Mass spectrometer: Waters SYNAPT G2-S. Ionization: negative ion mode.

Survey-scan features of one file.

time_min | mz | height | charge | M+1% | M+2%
16.52 | 399.8670 | 3.3e2 | - | - | -
16.52 | 180.8993 | 3.2e2 | - | - | -
16.53 | 161.8937 | 3.5e2 | - | - | -
16.53 | 152.9782 | 4.2e2 | - | - | -
16.55 | 192.9283 | 5.6e2 | - | - | -
16.55 | 310.8584 | 4.0e2 | - | - | -
16.55 | 472.8317 | 4.7e2 | - | - | -
16.56 | 195.9116 | 6.5e2 | - | - | -
16.56 | 430.8385 | 3.3e2 | - | - | -
16.56 | 272.8821 | 6.1e2 | - | - | -
16.56 | 164.9285 | 4.6e2 | - | - | -
16.57 | 196.9054 | 4.0e2 | - | - | -
16.57 | 544.7960 | 5.2e2 | - | - | -
16.57 | 520.9109 | 3.9e2 | - | - | -
16.57 | 238.9312 | 3.9e2 | - | - | -
16.57 | 540.8183 | 3.3e2 | - | - | -
16.58 | 157.0113 | 3.4e2 | - | - | -
16.58 | 338.8570 | 3.3e2 | - | - | -
16.59 | 294.8857 | 3.3e2 | - | - | -
16.60 | 136.8628 | 4.4e2 | - | - | -
16.60 | 582.8792 | 3.5e2 | - | - | -
16.60 | 544.7906 | 3.2e2 | - | - | -
16.64 | 242.8708 | 3.2e2 | - | - | -
16.64 | 466.8533 | 8.7e2 | - | - | -
16.64 | 241.9090 | 3.6e2 | - | - | -
16.65 | 248.9071 | 3.2e2 | - | - | -
16.65 | 336.8585 | 4.6e2 | - | - | -
16.65 | 145.9311 | 4.1e2 | - | - | -
16.65 | 328.8813 | 4.1e2 | - | - | -
16.65 | 244.8861 | 4.2e2 | - | - | -
16.65 | 376.8842 | 3.6e2 | - | - | -
16.67 | 460.8372 | 4.8e2 | - | - | -
16.67 | 146.9234 | 3.1e2 | - | - | -
16.68 | 239.9025 | 6.8e2 | - | - | -
16.68 | 602.8269 | 4.4e2 | - | - | -
16.68 | 272.8812 | 4.7e2 | - | - | -
16.68 | 164.9280 | 4.5e2 | - | - | -
16.68 | 254.9263 | 4.5e2 | - | - | -
16.68 | 588.8938 | 3.9e2 | - | - | -
16.68 | 226.9102 | 3.6e2 | - | - | -
16.69 | 324.8627 | 5.9e2 | - | - | -
16.69 | 340.8368 | 6.1e2 | - | - | -
16.69 | 260.9171 | 4.4e2 | - | - | -
16.69 | 234.9334 | 3.7e2 | - | - | -
16.69 | 206.9725 | 7.8e2 | - | - | -
16.69 | 289.8883 | 3.2e2 | - | - | -
16.70 | 156.9558 | 4.4e2 | - | - | -
16.70 | 365.8864 | 3.9e2 | - | - | -
16.70 | 397.8585 | 3.3e2 | - | - | -
16.71 | 466.8514 | 7.2e2 | - | - | -
16.71 | 186.9383 | 3.6e2 | - | - | -
16.71 | 396.8895 | 4.8e2 | - | - | -
16.72 | 426.8625 | 3.4e2 | - | - | -
16.72 | 444.8711 | 3.6e2 | - | - | -
16.72 | 274.8845 | 3.2e2 | - | - | -
16.73 | 379.8189 | 3.4e2 | - | - | -
16.73 | 368.8905 | 3.9e2 | - | - | -
16.73 | 175.9596 | 3.5e2 | - | - | -
16.74 | 602.8312 | 3.7e2 | - | - | -
16.74 | 276.8962 | 3.3e2 | - | - | -
16.75 | 195.9108 | 3.4e2 | - | - | -
16.76 | 582.8771 | 3.5e2 | - | - | -
16.77 | 395.8913 | 3.2e2 | - | - | -
16.77 | 304.9130 | 6.4e2 | - | - | -
16.78 | 248.9083 | 3.2e2 | - | - | -
16.78 | 151.9231 | 4.0e2 | - | - | -
16.78 | 192.9291 | 4.8e2 | - | - | -
16.78 | 616.2201 | 3.7e2 | - | - | -
16.78 | 158.9509 | 3.6e2 | - | - | -
16.78 | 456.8572 | 3.6e2 | - | - | -
16.78 | 136.9837 | 3.3e2 | - | - | -
16.79 | 186.8737 | 3.6e2 | - | - | -
16.79 | 159.8936 | 5.5e2 | - | - | -
16.79 | 476.8090 | 4.3e2 | - | - | -
16.79 | 244.8881 | 3.4e2 | - | - | -
16.80 | 324.8599 | 4.2e2 | - | - | -
16.80 | 292.9855 | 3.3e2 | - | - | -
16.80 | 189.9317 | 3.3e2 | - | - | -
16.80 | 234.8709 | 4.4e2 | - | - | -
16.80 | 388.8724 | 3.6e2 | - | - | -
16.80 | 322.9146 | 3.4e2 | - | - | -
16.81 | 289.8851 | 4.9e2 | - | - | -
16.81 | 196.9209 | 4.7e2 | - | - | -
16.81 | 288.6198 | 3.7e2 | - | - | -
16.81 | 339.8664 | 3.3e2 | - | - | -
16.81 | 256.9542 | 5.4e2 | - | - | -
16.81 | 224.9134 | 3.6e2 | - | - | -
16.81 | 400.8634 | 3.4e2 | - | - | -
16.81 | 598.8528 | 3.2e2 | - | - | -
16.82 | 446.9023 | 5.1e2 | - | - | -
16.82 | 602.8290 | 4.5e2 | - | - | -
16.82 | 460.8406 | 3.9e2 | - | - | -
16.82 | 392.8495 | 3.6e2 | - | - | -
16.82 | 239.9026 | 7.0e2 | - | - | -
16.88 | 154.9596 | 3.3e2 | - | - | -
16.89 | 328.9029 | 5.6e2 | - | - | -
16.89 | 300.9033 | 4.2e2 | - | - | -
16.90 | 243.8794 | 5.1e2 | - | - | -
16.90 | 368.8905 | 4.8e2 | - | - | -
16.90 | 408.8223 | 4.3e2 | - | - | -
16.91 | 528.8237 | 4.2e2 | - | - | -
16.92 | 440.8882 | 3.7e2 | - | - | -
16.92 | 159.8937 | 5.5e2 | - | - | -
16.93 | 296.6146 | 5.4e2 | - | - | -
16.93 | 186.9292 | 3.2e2 | - | - | -
16.93 | 218.9820 | 3.8e2 | - | - | -
16.93 | 164.8949 | 6.5e2 | - | - | -
16.93 | 430.8376 | 3.8e2 | - | - | -
16.94 | 114.9890 | 3.2e2 | - | - | -
16.94 | 161.8937 | 5.2e2 | - | - | -
16.94 | 297.1198 | 3.9e2 | - | - | -
16.95 | 444.8635 | 3.3e2 | - | - | -
16.96 | 175.9597 | 3.5e2 | - | - | -
16.96 | 192.9291 | 3.2e2 | - | - | -
16.97 | 422.8366 | 3.1e2 | - | - | -
16.97 | 272.8847 | 3.4e2 | - | - | -
16.98 | 156.8947 | 6.4e2 | - | - | -
16.98 | 656.8788 | 4.1e2 | - | - | -
16.98 | 534.8405 | 7.4e2 | - | - | -
16.99 | 602.8244 | 4.0e2 | - | - | -
16.99 | 332.8725 | 3.3e2 | - | - | -
16.99 | 588.9004 | 3.2e2 | - | - | -
17.01 | 388.8723 | 3.8e2 | - | - | -
17.01 | 336.8572 | 3.2e2 | - | - | -
17.01 | 296.6155 | 4.7e2 | - | - | -
17.02 | 136.8625 | 3.9e2 | - | - | -
17.02 | 296.6182 | 3.6e2 | - | - | -
17.02 | 300.9029 | 4.1e2 | - | - | -
17.02 | 237.8705 | 5.0e2 | - | - | -
17.02 | 294.8869 | 3.6e2 | - | - | -
17.02 | 368.8870 | 3.3e2 | - | - | -
17.02 | 339.8664 | 3.3e2 | - | - | -
17.03 | 195.9058 | 5.0e2 | - | - | -
17.03 | 514.8911 | 5.1e2 | - | - | -
17.03 | 384.8579 | 3.3e2 | - | - | -
17.04 | 234.8715 | 5.4e2 | - | - | -
17.04 | 102.9719 | 3.3e2 | - | - | -
17.05 | 243.8792 | 6.3e2 | - | - | -
17.05 | 462.8756 | 5.9e2 | - | - | -
17.05 | 456.8596 | 3.9e2 | - | - | -
17.05 | 244.8868 | 3.2e2 | - | - | -
17.05 | 376.8826 | 3.5e2 | - | - | -
17.08 | 240.8706 | 8.4e2 | - | - | -
17.08 | 164.9271 | 4.4e2 | - | - | -
17.08 | 322.9133 | 3.7e2 | - | - | -
17.09 | 296.6176 | 5.0e2 | - | - | -
17.10 | 158.8928 | 4.0e2 | - | - | -
17.10 | 238.8671 | 4.2e2 | - | - | -
17.11 | 534.8343 | 4.1e2 | - | - | -
17.11 | 582.8788 | 5.0e2 | - | - | -
17.11 | 164.8953 | 4.8e2 | - | - | -
17.11 | 494.9092 | 3.7e2 | - | - | -
17.11 | 399.8671 | 3.3e2 | - | - | -
17.12 | 160.8927 | 7.3e2 | - | - | -
17.12 | 182.9550 | 6.3e2 | - | - | -
17.12 | 238.8700 | 5.6e2 | - | - | -
17.12 | 242.8703 | 3.1e2 | - | - | -
17.13 | 476.8090 | 3.3e2 | - | - | -
17.13 | 392.8503 | 5.9e2 | - | - | -
17.13 | 292.9858 | 3.9e2 | - | - | -
17.13 | 379.8196 | 3.3e2 | - | - | -
17.14 | 228.9601 | 3.8e2 | - | - | -
17.14 | 468.8539 | 3.6e2 | - | - | -
17.14 | 324.8620 | 3.9e2 | - | - | -
17.14 | 284.9318 | 3.3e2 | - | - | -
17.15 | 322.9120 | 3.9e2 | - | - | -
17.16 | 157.0117 | 5.0e2 | - | - | -
17.16 | 242.8729 | 3.7e2 | - | - | -
17.16 | 230.9553 | 4.6e2 | - | - | -
17.16 | 456.8592 | 3.8e2 | - | - | -
17.17 | 262.8569 | 3.9e2 | - | - | -
17.17 | 178.9778 | 6.5e2 | - | - | -
17.17 | 396.8901 | 5.0e2 | - | - | -
17.18 | 289.8849 | 4.6e2 | - | - | -
17.19 | 186.9390 | 4.5e2 | - | - | -
17.19 | 134.9884 | 3.4e2 | - | - | -
17.19 | 322.9057 | 3.7e2 | - | - | -
17.19 | 224.9132 | 3.2e2 | - | - | -
17.20 | 352.9171 | 3.7e2 | - | - | -
17.21 | 89.0248 | 3.7e2 | - | - | -
17.21 | 397.8574 | 3.4e2 | - | - | -
17.22 | 236.8696 | 3.8e2 | - | - | -
17.22 | 284.9307 | 3.7e2 | - | - | -
17.23 | 145.9299 | 3.9e2 | - | - | -
17.23 | 159.8936 | 6.6e2 | - | - | -
17.24 | 408.8202 | 3.9e2 | - | - | -
17.24 | 408.8242 | 4.1e2 | - | - | -
17.24 | 156.9557 | 3.5e2 | - | - | -
17.25 | 160.8933 | 6.0e2 | - | - | -
17.25 | 602.8276 | 3.7e2 | - | - | -
17.25 | 162.8933 | 8.7e2 | - | - | -
17.25 | 328.9024 | 5.3e2 | - | - | -
17.25 | 195.9121 | 4.4e2 | - | - | -
17.25 | 206.9721 | 4.3e2 | - | - | -
17.27 | 239.9025 | 7.0e2 | - | - | -
17.27 | 460.8367 | 4.6e2 | - | - | -
17.27 | 397.8591 | 3.7e2 | - | - | -
17.28 | 462.8758 | 4.1e2 | - | - | -
17.28 | 256.9538 | 3.7e2 | - | - | -
17.29 | 422.8370 | 3.2e2 | - | - | -
